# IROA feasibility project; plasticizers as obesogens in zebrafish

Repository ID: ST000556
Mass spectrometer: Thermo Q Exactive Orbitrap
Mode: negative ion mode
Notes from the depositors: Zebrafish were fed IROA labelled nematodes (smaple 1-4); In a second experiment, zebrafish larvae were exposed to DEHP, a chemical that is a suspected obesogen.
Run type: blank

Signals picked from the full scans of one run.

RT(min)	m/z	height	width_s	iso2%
11.53	265.143	1.4e4	3	-
11.54	211.134	2.5e4	2	-
11.55	221.118	1.9e4	3	-
11.56	289.106	1.0e4	2	-
11.56	96.960	3.2e4	1	-
11.56	331.248	2.7e4	3	-
11.56	201.150	9.6e3	5	-
11.56	179.071	9.4e3	6	-
11.56	86.986	8.5e3	4	-
11.58	228.903	8.9e3	10	-
11.60	94.925	1.2e4	13	-
11.61	224.057	1.1e4	3	-
11.63	78.958	1.2e4	21	-
11.63	90.998	2.2e4	5	-
11.63	122.036	1.1e4	2	-
11.64	96.960	3.8e4	62	-
11.65	251.092	5.0e4	2	-
11.65	387.192	1.2e4	3	-
11.65	92.007	8.0e4	11	-
11.65	252.100	1.6e4	2	-
11.65	207.102	2.3e4	2	-
11.66	237.113	2.7e4	3	-
11.67	253.144	2.6e4	3	-
11.67	365.210	2.5e4	4	34
11.67	465.208	2.1e4	3	-
11.67	113.018	1.6e4	71	-
11.68	318.012	1.2e4	3	-
11.69	233.078	1.4e4	2	-
11.69	229.181	1.1e4	3	-
11.69	223.134	4.0e4	2	-
11.71	331.249	3.4e4	3	-
11.71	112.979	2.3e4	16	-
11.71	112.998	6.0e4	7	-
11.72	91.030	2.3e4	23	-
11.72	86.986	8.6e3	7	-
11.73	93.008	3.8e4	20	-
11.73	147.041	9.2e3	2	-
11.74	82.971	1.4e4	17	-
11.74	78.958	1.2e4	4	-
11.75	92.007	8.1e4	5	-
11.77	215.165	1.1e4	2	-
11.79	193.087	7.5e4	2	-
11.81	253.181	2.3e4	3	-
11.81	859.266	9.0e3	2	-
11.82	255.063	1.4e4	2	-
11.83	313.165	2.7e4	3	-
11.83	91.030	2.1e4	10	-
11.83	325.202	3.2e4	2	-
11.85	237.150	2.1e4	3	-
11.85	236.141	1.4e4	3	-
11.85	187.941	1.0e4	2	-
11.85	241.145	1.1e4	10	-
11.86	168.003	9.2e3	16	-
11.86	93.008	3.2e4	2	-
11.86	287.222	1.2e4	3	-
11.86	504.866	9.1e3	3	-
11.86	215.051	8.3e3	2	-
11.87	325.166	1.1e4	2	-
11.87	207.139	7.4e4	3	-
11.87	78.958	1.1e4	17	-
11.88	201.992	5.0e4	3	35
11.88	249.076	1.3e4	3	-
11.88	112.989	6.2e4	9	-
11.88	277.182	1.3e4	2	-
11.89	262.976	8.8e3	1	-
11.89	331.248	3.2e4	3	-
11.89	291.159	1.4e4	2	-
11.90	94.925	1.2e4	19	-
11.91	112.998	5.6e4	9	-
11.91	307.156	2.7e4	3	-
11.92	315.254	9.4e3	3	-
11.94	305.082	2.5e4	3	-
11.94	117.019	2.4e4	3	-
11.96	218.986	1.6e4	4	-
11.97	368.975	5.4e4	3	-
11.97	91.030	2.3e4	10	-
12.00	273.207	1.4e4	2	-
12.00	325.166	9.9e3	1	-
12.01	377.159	2.3e4	2	-
12.01	201.150	1.2e4	3	-
12.02	183.103	2.3e4	3	-
12.02	253.144	1.8e4	2	-
12.02	113.018	1.5e4	47	-
12.02	257.176	4.2e4	2	-
12.02	168.989	1.2e4	4	-
12.03	412.966	4.6e4	3	-
12.03	82.971	1.2e4	8	-
12.03	88.988	9.2e3	7	-
12.03	411.324	1.7e4	3	-
12.05	401.293	1.5e4	2	-
12.06	219.103	9.5e3	2	-
12.07	556.882	1.0e4	3	-
12.07	166.051	1.7e4	4	-
12.08	279.160	3.6e4	2	-
12.08	191.108	1.3e4	2	-
12.09	94.925	1.2e4	12	-
12.10	211.134	1.5e4	4	-
12.11	177.092	3.9e4	3	-
12.11	236.141	7.7e4	3	-
12.11	199.134	1.2e4	3	-
12.12	429.151	4.7e4	2	-
12.12	378.154	1.6e4	2	-
12.12	88.003	1.4e4	25	-
12.12	236.105	7.3e4	2	-
12.12	221.154	5.9e4	2	-
12.12	329.153	3.5e4	2	33
12.12	220.146	2.9e4	2	-
12.12	351.133	2.8e4	2	25
12.12	423.134	1.2e4	2	-
12.13	497.139	1.4e4	3	-
12.13	82.971	1.4e4	10	-
12.13	98.024	1.3e4	25	-
12.13	215.128	9.3e3	3	-
12.13	395.243	4.6e4	3	-
12.13	273.207	3.6e4	2	-
12.13	78.958	1.1e4	7	-
12.14	431.220	1.8e4	2	-
12.15	92.007	8.0e4	3	-
12.16	90.998	2.5e4	14	-
12.17	86.986	8.8e3	8	-
12.18	377.159	6.3e4	2	-
12.18	169.124	2.9e4	3	-
12.18	78.958	1.2e4	5	-
12.18	355.177	1.2e4	2	-
12.18	445.147	9.4e3	2	-
12.19	345.148	1.1e4	2	-
12.19	435.296	1.2e4	2	-
12.20	93.008	3.6e4	32	-
12.22	112.989	6.3e4	17	-
12.22	346.974	4.8e4	3	-
12.22	307.156	3.3e4	3	-
12.22	480.955	1.9e4	3	-
12.23	497.944	1.1e4	3	-
12.23	132.057	8.6e3	15	-
12.24	243.196	4.9e4	3	-
12.24	219.893	1.2e4	13	-
12.25	161.057	8.9e3	2	-
12.27	112.998	6.1e4	8	-
12.27	435.296	2.7e4	2	-
12.27	215.166	8.4e3	3	-
12.28	313.239	1.2e4	3	-
12.28	78.958	1.2e4	15	-
12.29	287.223	2.3e4	3	-
12.29	91.030	2.3e4	13	-
12.30	94.925	1.4e4	8	-
12.30	197.021	8.9e3	4	-
12.30	227.165	8.7e3	2	-
12.32	355.177	1.8e4	2	-
12.32	345.148	1.1e4	2	-
12.33	100.961	2.3e4	70	-
12.33	444.893	8.5e3	4	-
12.34	209.155	1.4e4	3	-
12.34	164.836	8.5e3	1	-
12.35	112.989	5.9e4	6	-
12.35	425.268	2.9e4	3	32
12.35	343.213	1.9e4	3	-
12.35	307.156	1.6e4	3	-
12.35	452.286	8.8e3	2	-
12.36	83.024	6.0e4	39	-
12.36	97.040	1.2e4	63	-
12.38	83.036	2.0e4	79	-
12.38	562.897	9.0e3	10	-
12.38	310.175	1.8e4	5	-
12.39	84.009	8.6e3	11	-
12.39	90.999	2.2e4	10	-
12.39	112.979	2.1e4	40	-
12.42	112.989	6.3e4	7	-
12.42	277.181	4.1e4	3	-
12.42	287.222	2.7e4	2	-
12.42	377.159	1.1e4	5	-
12.44	82.971	1.5e4	40	-
12.44	240.910	9.2e3	32	-
12.44	93.008	3.6e4	3	-
12.44	335.051	1.2e4	2	-
12.44	148.919	8.8e3	7	-
12.45	313.239	1.2e4	3	-
12.46	103.976	1.2e4	78	-
12.46	239.128	9.5e3	3	-
12.46	211.134	9.5e3	3	-
12.47	188.933	1.1e4	65	-
12.48	112.999	5.4e4	4	-
12.50	271.192	3.8e4	2	-
12.50	98.024	1.1e4	7	-
12.50	78.958	8.6e3	2	-
12.51	333.135	2.1e4	3	-
12.51	209.155	9.6e3	2	-
12.52	377.159	2.7e4	2	-
12.53	315.254	2.7e4	3	-
12.53	78.958	9.2e3	3	-
12.54	297.152	2.7e4	9	-
12.56	219.893	9.8e3	14	-
12.57	93.008	3.8e4	13	-
12.58	88.003	1.2e4	53	-
12.60	91.030	2.6e4	31	-
12.60	298.887	1.1e4	15	-
12.61	324.106	3.8e4	3	-
12.61	375.102	1.5e4	5	-
12.61	195.139	3.5e4	3	-
12.62	307.116	8.0e4	3	-
12.62	297.087	1.0e4	3	-
12.63	578.870	1.3e4	34	-
12.64	494.912	8.6e3	15	-
12.65	317.070	1.0e4	3	-
12.65	301.097	2.4e4	3	-
12.65	256.117	1.6e4	3	-
12.66	90.998	2.0e4	3	-
12.66	207.139	1.6e4	3	-
12.66	369.084	9.2e3	3	-
12.66	171.139	6.4e4	3	-
12.66	283.866	9.2e3	3	-
12.67	94.925	1.4e4	53	-
12.68	215.165	1.4e4	3	-
12.68	401.155	1.0e4	2	-
12.69	333.169	1.8e4	2	-
12.69	379.175	2.4e4	2	-
12.71	297.152	2.8e4	5	-
12.71	112.979	2.5e4	16	-
12.72	316.257	2.6e4	3	-
12.72	383.241	1.2e4	2	-
12.72	197.118	1.4e4	3	-
12.73	90.998	1.9e4	3	-
12.74	195.139	1.3e4	2	-
12.74	205.123	1.5e4	2	-
12.74	240.132	1.1e4	3	-
12.74	578.865	1.0e4	3	-
12.75	133.052	8.6e3	13	-
12.76	247.133	1.2e4	2	-
12.76	633.115	8.8e3	2	-
12.77	197.963	5.8e4	227	-
12.77	378.155	3.2e4	3	-
12.77	497.138	2.5e4	3	-
12.77	423.133	1.7e4	2	-
12.77	565.126	1.4e4	2	-
12.77	419.122	1.3e4	2	-
12.77	609.339	1.2e4	1	-
12.77	249.186	9.6e3	2	-
12.77	429.151	5.9e4	3	-
12.77	351.134	4.8e4	2	36
12.77	329.153	4.3e4	2	39
12.77	193.159	2.0e4	2	-
12.77	383.145	1.5e4	3	-
12.77	157.052	1.1e4	31	-
12.78	96.960	3.1e4	32	-
12.78	235.134	1.3e4	2	-
12.78	83.025	6.3e4	21	-
12.78	78.958	1.0e4	11	-
12.79	257.211	1.3e4	3	-
12.79	227.071	1.1e4	2	-
12.79	383.241	2.6e4	3	-
12.80	91.022	5.9e4	3	-
12.80	112.999	5.5e4	6	-
12.80	349.055	3.1e4	3	55
12.80	297.047	2.8e4	3	19
12.80	120.020	1.1e4	31	-
12.80	131.036	9.8e3	45	-
12.80	359.085	2.8e4	3	21
12.80	175.072	8.6e3	2	-
12.82	446.906	1.2e4	18	-
12.82	183.139	2.2e4	3	-
12.82	305.177	2.0e4	2	-
12.84	297.171	1.2e4	3	-
12.84	307.156	8.7e3	3	-
12.84	78.958	1.0e4	5	-
12.85	210.078	1.2e4	2	-
12.85	335.051	6.0e4	3	-
12.85	91.030	2.3e4	10	-
12.86	514.895	1.1e4	10	-
12.87	238.072	1.1e4	3	-
12.88	500.855	9.2e3	3	-
12.88	90.998	2.1e4	5	-
12.89	277.145	9.5e3	4	-
12.89	179.108	1.0e4	2	-
12.91	249.149	6.9e4	2	-
12.92	83.036	2.1e4	50	-
12.93	78.958	9.4e3	18	-
12.93	229.181	8.9e3	3	-
12.93	488.895	8.6e3	7	-
12.95	92.007	7.3e4	2	-
12.96	194.082	1.8e4	2	-
12.96	97.040	1.3e4	116	-
12.97	351.230	3.7e4	2	27
12.97	451.230	2.8e4	3	-
12.97	519.216	9.9e3	2	-
12.97	239.059	8.4e3	2	-
12.98	373.213	1.5e4	2	-
12.98	277.144	1.4e4	2	-
12.98	285.206	2.8e4	3	-
13.00	91.030	2.3e4	5	-
13.00	220.147	2.2e4	2	-
13.00	363.143	1.6e4	3	-
13.00	82.971	1.4e4	11	-
13.00	100.004	1.5e4	4	-
13.01	353.201	6.4e4	3	-
13.03	243.196	3.2e4	3	-
13.04	92.007	7.9e4	6	-
13.04	270.134	1.3e4	29	-
13.06	311.170	7.9e4	12	-
13.06	219.099	8.8e3	2	-
13.06	194.082	8.7e3	3	-
13.06	138.988	9.4e3	19	-
13.07	90.999	1.8e4	3	-
13.08	397.225	3.4e4	3	-
13.09	87.008	2.0e4	92	-
13.09	235.134	1.1e4	3	-
13.10	198.894	9.6e3	1	-
13.11	233.155	3.2e4	3	-
13.11	112.953	1.6e4	80	-
13.11	421.227	3.4e4	3	-
13.11	313.239	2.9e4	3	-
13.11	101.980	1.1e4	71	-
13.11	269.131	6.7e4	47	-
13.12	441.253	1.7e4	2	-
13.14	112.015	9.6e3	2	-
13.14	361.163	6.6e4	3	-
13.14	271.228	2.0e4	8	-
13.15	339.181	1.4e4	3	-
13.15	562.896	1.2e4	16	-
13.15	429.151	1.2e4	3	-
13.15	329.153	8.9e3	3	-
13.16	112.989	6.5e4	11	-
13.18	112.998	5.1e4	3	-
13.19	347.200	9.2e3	2	-
13.19	219.893	1.0e4	3	-
13.20	266.104	2.0e4	3	-
13.20	371.245	1.5e4	3	-
13.20	223.134	2.5e4	3	-
13.23	84.990	1.7e4	114	-
13.24	92.025	8.0e4	6	-
13.25	112.989	5.9e4	8	-
13.25	413.157	3.8e4	2	-
13.25	367.151	2.7e4	2	-
13.25	113.017	1.6e4	118	-
13.25	481.145	1.5e4	2	-
13.25	403.128	1.0e4	2	-
13.25	549.132	8.9e3	2	-
13.25	90.998	1.9e4	3	-
13.26	92.007	7.9e4	7	-
13.27	91.030	2.3e4	62	-
13.27	239.069	4.7e4	2	-
13.27	347.200	1.5e4	3	40
13.28	112.998	5.3e4	3	-
13.28	313.239	3.7e4	3	-
13.28	96.960	2.7e4	88	-
13.29	82.971	1.5e4	19	-
13.31	90.999	2.0e4	5	-
13.31	92.025	7.8e4	11	-
13.32	271.228	3.1e4	3	-
13.33	444.892	9.1e3	7	-
13.34	93.008	3.3e4	4	-
13.34	512.879	9.3e3	6	-
13.34	311.223	8.8e3	2	-
13.35	92.928	2.0e4	85	-
13.37	100.004	1.4e4	66	-
13.38	249.149	1.0e4	2	-
13.39	112.998	5.3e4	7	-
13.39	112.989	5.0e4	2	-
13.40	630.885	1.0e4	22	-
13.40	92.007	7.5e4	5	-
13.41	656.882	8.6e3	7	-
13.44	299.223	1.7e4	3	-
13.45	326.188	2.0e4	14	-
13.48	92.025	7.4e4	4	-
13.48	92.007	7.0e4	5	-
13.49	311.975	1.3e4	2	-
13.49	90.999	2.4e4	3	-
13.50	271.229	1.9e4	3	-
13.50	140.986	7.2e4	564	-
13.50	269.212	1.1e4	3	-
13.51	555.217	9.4e3	2	-
13.52	171.067	9.6e3	6	-
13.54	82.971	1.4e4	16	-
13.55	345.133	6.8e4	3	-
13.55	335.104	1.0e4	2	-
13.55	112.998	5.2e4	4	-
13.55	413.119	1.0e4	3	-
13.56	224.142	1.9e4	3	-
13.57	221.155	2.3e4	2	-
13.57	78.958	9.6e3	17	-
13.58	112.989	5.8e4	2	-
13.58	90.998	1.7e4	2	-
13.58	225.150	1.0e4	2	-
13.58	277.181	9.9e3	2	-
13.60	327.197	1.1e4	2	-
13.60	578.870	1.7e4	94	-
13.61	112.999	5.7e4	3	-
13.62	229.009	2.0e4	3	-
13.62	247.134	1.3e4	2	-
13.62	239.068	9.9e3	3	-
13.63	269.212	2.0e4	3	-
13.63	182.897	8.4e3	2	-
13.64	271.228	1.8e4	3	-
13.64	233.115	8.4e3	2	-
13.65	259.036	7.0e4	3	-
13.66	219.893	8.5e3	3	-
13.68	208.098	1.8e4	2	-
13.69	82.971	1.5e4	9	-
13.69	256.098	2.1e4	2	-
13.69	282.098	1.4e4	3	-
13.70	313.239	1.9e4	3	-
13.70	269.213	1.8e4	7	-
